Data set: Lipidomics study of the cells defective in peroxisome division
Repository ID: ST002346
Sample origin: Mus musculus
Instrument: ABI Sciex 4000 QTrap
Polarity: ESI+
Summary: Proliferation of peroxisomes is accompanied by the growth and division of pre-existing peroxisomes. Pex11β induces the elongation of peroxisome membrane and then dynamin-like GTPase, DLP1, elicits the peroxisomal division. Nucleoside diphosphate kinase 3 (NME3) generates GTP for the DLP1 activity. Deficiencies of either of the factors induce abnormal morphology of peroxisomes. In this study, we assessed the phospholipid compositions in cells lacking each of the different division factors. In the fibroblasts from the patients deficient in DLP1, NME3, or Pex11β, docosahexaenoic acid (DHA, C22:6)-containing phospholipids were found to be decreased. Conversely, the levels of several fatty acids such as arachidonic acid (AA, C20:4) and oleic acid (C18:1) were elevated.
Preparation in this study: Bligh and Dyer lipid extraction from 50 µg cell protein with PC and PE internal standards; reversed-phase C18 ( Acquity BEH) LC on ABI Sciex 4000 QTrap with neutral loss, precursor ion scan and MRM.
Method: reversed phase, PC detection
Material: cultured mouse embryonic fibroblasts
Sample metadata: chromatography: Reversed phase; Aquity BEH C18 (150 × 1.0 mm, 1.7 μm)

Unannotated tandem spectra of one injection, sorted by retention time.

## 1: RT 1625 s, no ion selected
strong (>30%): 654.30 713.30 725.10 748.50 749.50 801.20

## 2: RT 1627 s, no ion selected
strong (>30%): 491.60 492.30 611.20 611.70 760.30 838.80 979.00

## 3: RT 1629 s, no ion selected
strong (>30%): 401.40 707.40 720.50 721.00 745.10 759.00 759.70 760.90 775.30 847.40 910.00 1043.40 1087.10

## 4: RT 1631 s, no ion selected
strong (>30%): 422.60 621.80 622.20 622.43 622.60 622.90 623.20 623.57 624.20 734.00 747.70 770.10 776.30 927.00 979.20 1033.50 1198.30

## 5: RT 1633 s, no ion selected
strong (>30%): 622.04 622.21 622.28 622.60 622.90 623.19 623.67 624.30 872.90
medium (5-30%): 496.40 509.50 536.30 623.90 624.10 624.50 672.40 718.60 749.10 762.00 776.40 788.70 796.90 800.10 801.70 853.00 871.00 894.00 1048.10

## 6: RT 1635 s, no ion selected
strong (>30%): 622.30 622.51 622.79 623.11 623.35
medium (5-30%): 621.97 623.62 623.93 624.23 624.37 624.83 794.10 828.90 876.30
weak (<5%): 560.70 625.25 625.70 626.30 637.00 668.10 720.30 720.70 762.20 772.40 844.80 995.90

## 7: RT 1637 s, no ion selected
strong (>30%): 622.11 622.49 622.80 623.19 623.45 623.69 623.88
medium (5-30%): 621.92 624.15 624.36 624.67 625.47
weak (<5%): 569.30 573.80 578.40 625.05 625.80 626.60 728.70 733.70 736.60 1049.00 1095.60

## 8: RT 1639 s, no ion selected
strong (>30%): 622.11 622.39 622.78 623.11 623.44 623.71 623.97
medium (5-30%): 526.20 621.84 624.61 625.03 625.16
weak (<5%): 485.80 538.50 621.65 625.60 626.40 787.60 840.20 894.80

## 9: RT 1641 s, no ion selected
strong (>30%): 622.12 622.46 622.71 622.91 623.13 623.76 624.10
medium (5-30%): 621.80 624.59 624.96 625.20
weak (<5%): 606.70 625.50 627.00 667.70 718.20 771.90 773.70 776.80 827.40 840.30 859.50 871.00 896.10 997.20

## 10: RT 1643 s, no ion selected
strong (>30%): 622.36 622.67 622.98 623.37 623.69 623.89
medium (5-30%): 622.04 624.06 624.64 624.81 625.01
weak (<5%): 541.90 586.60 596.20 621.60 625.42 625.85 626.10 635.30 670.20 701.30 748.10 759.00 971.60 1067.70

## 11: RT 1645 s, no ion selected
strong (>30%): 622.39 622.75 622.99 623.19 623.43 623.77
medium (5-30%): 624.07 624.43 624.87
weak (<5%): 621.63 625.25 835.40

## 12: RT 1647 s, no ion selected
strong (>30%): 622.28 622.72 623.04 623.40 623.59 623.97
medium (5-30%): 621.60 621.84 624.99 625.17 625.90
